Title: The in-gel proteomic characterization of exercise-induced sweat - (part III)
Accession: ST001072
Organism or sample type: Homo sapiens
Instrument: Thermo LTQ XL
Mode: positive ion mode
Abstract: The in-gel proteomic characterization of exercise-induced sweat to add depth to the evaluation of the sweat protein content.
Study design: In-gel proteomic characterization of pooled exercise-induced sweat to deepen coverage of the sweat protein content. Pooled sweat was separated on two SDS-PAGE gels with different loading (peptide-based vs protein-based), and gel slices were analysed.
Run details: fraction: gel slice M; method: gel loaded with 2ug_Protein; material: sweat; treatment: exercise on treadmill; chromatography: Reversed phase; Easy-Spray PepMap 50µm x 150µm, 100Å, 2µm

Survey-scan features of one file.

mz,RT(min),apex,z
961.659,44.95,6.4e3,-
700.339,44.95,2.8e3,-
803.703,44.95,2.4e3,-
920.795,45.10,2.6e4,-
1481.218,45.10,2.3e4,2
642.307,45.10,2.2e4,-
920.126,45.10,2.1e4,1
741.112,45.10,2.0e4,-
741.363,45.10,1.7e4,-
1267.635,45.10,1.6e4,-
861.757,45.10,1.3e4,-
1217.109,45.10,1.2e4,-
529.223,45.10,8.6e3,-
995.474,45.10,8.0e3,3
457.203,45.10,5.2e3,-
369.151,45.24,6.2e3,-
981.806,45.38,4.1e3,-
579.120,45.38,2.2e3,-
394.346,45.38,1.9e3,-
1015.524,45.52,2.3e4,2
1113.179,45.52,2.2e4,-
928.485,45.52,1.3e4,-
778.899,45.52,8.8e3,1
981.468,45.52,8.2e3,-
924.979,45.52,7.1e3,-
1302.611,45.52,7.0e3,-
1113.781,45.52,6.7e3,-
417.032,45.52,6.0e3,-
828.938,45.52,4.5e3,-
815.213,45.52,2.7e3,-
1129.617,45.52,2.2e3,-
961.459,45.66,3.3e3,-
964.062,45.66,2.3e3,-
920.996,45.80,4.0e4,-
425.156,45.80,3.6e3,-
1190.523,45.93,3.1e4,-
914.476,45.93,8.7e3,-
429.142,45.93,7.5e3,-
819.953,45.93,5.6e3,-
820.203,46.06,2.9e3,-
432.084,46.06,2.4e3,-
399.346,46.19,1.8e3,-
1179.174,46.33,1.1e4,-
786.785,46.47,9.3e3,-
457.202,46.47,9.0e3,-
1105.506,46.60,4.5e4,-
1392.307,46.60,4.0e4,-
1678.313,46.60,3.0e4,-
1511.316,46.60,3.0e4,-
1500.983,46.60,2.4e4,-
1882.394,46.60,2.4e4,2
1475.679,46.60,2.0e4,-
1479.684,46.60,1.6e4,-
1514.634,46.60,1.4e4,-
857.490,46.60,1.3e4,-
1480.020,46.60,9.1e3,3
519.137,46.60,9.0e3,1
352.244,46.73,8.8e3,-
1498.665,46.73,8.6e3,-
930.984,46.73,4.0e3,-
820.944,46.86,1.1e4,-
371.123,47.00,1.1e4,-
798.372,47.26,3.7e3,-
590.977,47.39,3.3e3,-
964.060,47.39,2.9e3,-
1230.528,47.39,2.6e3,-
447.292,47.53,9.0e3,1
1050.581,47.67,3.7e4,-
818.903,47.67,2.5e4,-
565.242,47.67,1.2e4,-
829.894,47.67,1.1e4,-
697.316,47.67,9.5e3,-
1112.780,47.67,5.3e3,-
961.859,47.67,3.8e3,-
747.717,47.67,2.8e3,-
394.346,47.67,2.4e3,-
733.896,47.81,4.8e3,-
922.978,47.81,3.9e3,-
563.073,47.81,3.6e3,-
413.265,47.81,2.8e3,-
890.233,47.81,2.6e3,-
1088.269,47.81,2.5e3,-
928.485,47.94,8.0e3,-
907.058,47.94,2.6e3,-
1232.083,47.94,2.2e3,-
908.989,47.94,1.7e3,-
778.978,48.08,2.6e3,-
777.622,48.22,3.0e3,-
837.672,48.36,6.0e3,-
964.663,48.36,2.4e3,-
420.991,48.36,1.7e3,-
817.400,48.49,3.1e4,-
944.825,48.49,2.9e3,-
506.103,48.49,2.0e3,-
897.441,48.49,1.9e3,-
1107.376,48.49,1.9e3,-
591.311,48.62,2.9e3,-
778.835,48.75,4.2e3,-
940.161,48.75,3.6e3,-
773.387,48.75,3.0e3,-
593.156,48.75,2.8e3,-
907.143,48.88,3.6e3,-
719.654,48.92,3.5e3,-
852.079,48.92,2.3e3,-
376.899,48.92,1.6e3,-
959.202,49.07,4.1e4,3
1084.252,49.07,1.5e4,3
813.692,49.07,1.2e4,-
907.309,49.07,4.1e3,-
372.100,49.21,4.7e3,-
399.346,49.21,1.9e3,-
837.593,49.34,4.2e3,-
922.978,49.34,2.9e3,-
930.319,49.45,3.1e3,-
990.882,49.45,2.9e3,-
944.492,49.54,2.9e3,-
853.290,49.54,2.2e3,-
652.145,49.54,1.4e3,-
837.360,49.60,4.5e3,-
1006.795,49.60,4.0e3,-
362.024,49.60,2.0e3,-
907.228,49.74,4.1e3,-
907.393,49.85,4.4e3,-
838.592,49.85,4.3e3,-
964.262,49.85,3.4e3,-
824.442,49.85,3.3e3,-
709.621,49.85,2.8e3,-
964.462,49.85,2.5e3,-
989.430,49.98,3.0e3,-
420.991,49.98,2.0e3,-
832.819,50.11,2.1e4,3
833.822,50.11,1.3e4,-
837.516,50.11,6.6e3,-
657.234,50.25,3.4e3,-
889.232,50.25,2.0e3,-
777.837,50.34,5.1e3,-
837.748,50.34,4.2e3,-
521.133,50.34,1.6e3,-
443.139,50.42,1.5e3,-
424.896,50.57,2.1e3,-
837.670,50.68,4.3e3,-
837.440,50.80,2.7e3,-
964.259,50.80,2.4e3,-
491.051,50.80,2.3e3,-
838.748,50.93,5.2e3,-
400.984,50.93,4.5e3,-
838.670,50.93,4.3e3,-
779.050,50.93,3.7e3,-
890.233,50.93,2.4e3,-
838.901,51.04,3.8e3,-
928.153,51.04,3.0e3,-
1160.569,51.17,1.3e3,-
700.366,51.30,2.1e3,-
485.234,51.42,1.9e4,-
990.793,51.42,2.4e3,-
483.932,51.50,2.7e3,-
373.097,51.54,4.3e3,-
709.371,51.54,3.4e3,-
923.147,51.54,3.3e3,-
824.443,51.54,2.9e3,-
742.194,51.54,2.8e3,-
908.308,51.54,2.2e3,-
741.193,51.58,2.3e3,-
506.103,51.58,2.0e3,-
816.214,51.58,1.9e3,-
930.484,51.64,3.7e3,-
394.346,51.64,2.0e3,-
515.199,51.72,7.0e3,-
358.065,51.72,2.8e3,-
362.024,51.72,1.4e3,-
989.702,51.87,4.1e3,-
944.826,51.87,3.9e3,-
705.624,51.87,3.2e3,-
352.238,52.00,3.4e3,-
889.231,52.08,2.7e3,-
908.392,52.08,2.6e3,-
521.135,52.20,1.6e3,-
441.208,52.26,4.4e3,-
457.173,52.26,3.2e3,-
432.085,52.26,3.0e3,-
357.144,52.29,7.7e3,-
940.162,52.29,3.7e3,-
657.234,52.29,2.9e3,-
778.622,52.29,2.4e3,-
483.351,52.33,2.3e4,1
500.378,52.33,7.9e3,1
944.492,52.33,2.3e3,-
425.131,52.46,1.4e4,-
907.394,52.46,3.2e3,-
419.994,52.46,2.3e3,-
1230.305,52.56,2.8e3,-
832.442,52.73,9.0e3,-
837.671,52.73,4.1e3,-
907.311,52.73,3.9e3,-
353.229,52.73,2.9e3,-
959.202,52.73,2.6e3,-
387.951,52.73,2.2e3,-
1108.773,52.73,1.9e3,-
742.194,52.73,1.5e3,-
927.648,52.76,3.1e3,-
798.374,52.76,2.4e3,-
394.346,52.76,1.9e3,-
506.103,52.76,1.7e3,-
360.027,52.82,1.2e4,-
956.190,52.82,9.1e3,3
549.359,52.82,3.1e3,-
838.823,52.82,3.0e3,-
927.817,52.82,2.2e3,-
372.318,52.94,3.6e3,-
964.262,52.94,2.9e3,-
405.917,52.94,1.5e3,-
447.099,53.00,1.9e3,-
458.937,53.00,1.9e3,-
780.786,53.02,4.8e3,-
777.910,53.02,3.5e3,-
927.485,53.02,3.0e3,-
750.520,53.02,2.8e3,-
941.815,53.02,2.2e3,-
832.818,53.02,2.1e3,-
420.991,53.02,1.6e3,-
928.149,53.13,3.2e3,-
627.851,53.13,1.5e3,-
1006.704,53.26,4.2e3,-
1229.970,53.26,2.7e3,-
837.440,53.38,3.6e3,-
503.318,53.51,5.0e3,-
838.515,53.51,4.3e3,-
490.054,53.51,4.1e3,-
837.517,53.51,3.5e3,-
833.487,53.62,2.1e3,-
374.078,53.62,1.4e3,-
815.212,53.75,2.9e3,1
889.230,53.86,2.5e3,-
778.982,53.96,3.6e3,-
838.749,53.96,3.5e3,-
361.024,54.02,8.6e3,-
708.620,54.02,4.5e3,2
922.893,54.02,3.9e3,-
907.058,54.02,2.9e3,2
657.234,54.02,2.6e3,-
357.049,54.02,2.4e3,-
399.346,54.02,2.3e3,-
945.494,54.02,1.5e3,-
833.152,54.05,3.0e3,-
720.472,54.05,2.5e3,-
439.146,54.09,3.1e3,-
778.836,54.12,3.1e3,-
940.161,54.12,3.1e3,-
376.899,54.16,2.4e3,-
837.748,54.19,6.3e3,-
964.253,54.19,1.4e3,-
446.145,54.23,1.1e4,-
609.386,54.23,1.0e4,1
456.140,54.23,8.5e3,-
397.207,54.23,6.1e3,-
434.159,54.23,4.7e3,-
395.148,54.23,3.5e3,-
374.146,54.23,2.9e3,-
707.818,54.23,1.4e3,-
582.119,54.29,6.2e3,-
505.182,54.29,4.3e3,-
487.171,54.29,3.3e3,-
368.129,54.29,2.4e3,-
443.140,54.29,1.7e3,-
837.362,54.38,4.6e3,-
578.125,54.38,4.3e3,-
382.044,54.38,3.4e3,-
1107.271,54.40,2.4e3,-
447.098,54.40,1.9e3,-
944.826,54.48,3.8e3,-
764.499,54.48,3.2e3,-
390.203,54.56,1.2e4,-
412.185,54.56,6.1e3,-
837.440,54.64,3.4e3,-
506.102,54.64,3.3e3,-
452.162,54.64,3.3e3,-
419.994,54.64,2.3e3,-
563.074,54.64,2.1e3,-
944.491,54.70,2.7e3,-
491.050,54.70,2.3e3,-
356.181,54.75,2.1e3,-
399.346,54.81,2.2e3,-
371.124,54.81,2.0e3,-
777.837,54.85,2.8e3,-
907.226,54.89,4.9e3,-
394.346,54.89,2.1e3,-
837.594,55.01,3.2e3,-
941.813,55.14,3.1e3,-
405.917,55.26,2.1e3,-
363.048,55.26,1.9e3,-
420.991,55.26,1.4e3,-
824.943,55.32,2.3e3,-
989.519,55.36,3.9e3,-
430.887,55.37,7.8e3,-
475.002,55.37,3.0e3,-
1230.638,55.37,2.0e3,-
391.284,55.37,1.7e3,-
890.231,55.41,2.2e3,-
353.228,55.41,2.0e3,-
852.549,55.44,1.8e3,-
907.309,55.48,4.6e3,-
944.490,55.48,2.4e3,3
773.137,55.51,2.0e3,-
852.213,55.53,2.8e3,-
837.749,55.53,2.7e3,-
816.401,55.57,3.8e3,-
1107.576,55.57,3.5e3,-
837.671,55.60,4.3e3,-
428.890,55.60,3.9e3,-
362.024,55.60,1.7e3,-
353.247,55.68,2.2e4,-
897.441,55.68,2.0e3,-
435.234,55.79,1.2e4,-
455.224,55.79,8.9e3,-
475.156,55.79,7.2e3,-
453.175,55.79,4.9e3,-
706.816,55.79,3.2e3,-
513.266,55.84,1.3e4,-
367.992,55.84,3.7e3,-
399.346,55.84,2.0e3,-
536.952,55.96,2.9e3,-
371.124,55.96,2.2e3,-
432.884,55.99,7.8e3,-
563.073,55.99,2.7e3,-
705.623,55.99,2.4e3,-
585.250,56.03,7.9e3,-
373.185,56.03,4.9e3,-
651.144,56.03,4.0e3,-
708.620,56.03,2.7e3,-
419.994,56.08,2.6e3,-
837.516,56.16,6.4e3,-
907.226,56.39,4.2e3,-
1230.079,56.39,2.8e3,-
542.970,56.52,2.2e3,-
367.268,56.57,2.7e3,-
563.344,56.61,2.6e3,-
579.349,56.66,6.4e3,-
407.299,56.66,5.2e3,-
593.156,56.66,3.6e3,-
350.261,56.66,2.9e3,-
927.651,56.66,2.9e3,-
613.890,56.66,2.7e3,-
465.341,56.66,2.5e3,-
607.401,56.77,1.1e4,1
585.419,56.77,7.3e3,-
393.297,56.77,6.9e3,1
419.994,56.77,3.5e3,-
405.917,56.77,2.9e3,-
563.073,56.77,2.1e3,-
602.446,56.90,3.3e3,-
837.439,56.90,3.1e3,-
536.953,56.90,2.9e3,-
945.161,56.90,2.8e3,-
560.868,56.90,2.0e3,-
483.932,56.96,5.9e3,-
387.951,56.96,1.8e3,-
505.332,56.96,1.5e3,-
579.122,57.04,3.8e3,-
424.896,57.04,3.7e3,-
507.255,57.18,8.2e3,-
376.899,57.18,2.8e3,-
837.517,57.28,2.7e3,-
394.904,57.28,1.5e3,-
399.346,57.34,1.8e3,-
778.515,57.43,3.8e3,-
430.912,57.43,2.9e3,-
434.881,57.43,2.8e3,-
927.484,57.43,1.9e3,-
432.084,57.43,1.9e3,-
358.065,57.53,1.8e3,-
941.813,57.66,3.7e3,-
451.230,57.66,2.4e3,-
704.621,57.79,1.0e4,2
824.441,57.79,3.4e3,-
708.870,57.92,8.7e3,2
709.121,57.92,6.6e3,-
798.373,57.92,5.2e3,-
606.380,57.92,4.3e3,-
561.359,58.06,4.0e4,1
939.159,58.06,2.2e4,3
357.144,58.19,2.4e4,-
351.215,58.19,1.6e4,-
385.138,58.19,1.1e4,-
399.117,58.19,7.5e3,-
642.385,58.19,5.7e3,-
706.815,58.19,4.8e3,2
383.203,58.19,4.7e3,-
425.310,58.32,4.3e4,-
371.123,58.32,2.7e4,1
353.229,58.32,1.7e4,-
630.440,58.32,1.3e4,-
369.226,58.32,1.2e4,-
792.529,58.32,8.6e3,-
475.376,58.32,6.6e3,-
391.282,58.32,6.3e3,-
367.210,58.42,1.3e4,-
473.143,58.53,3.8e4,-
762.521,58.53,6.8e3,-
567.409,58.53,4.6e3,-
483.351,58.64,2.2e4,-
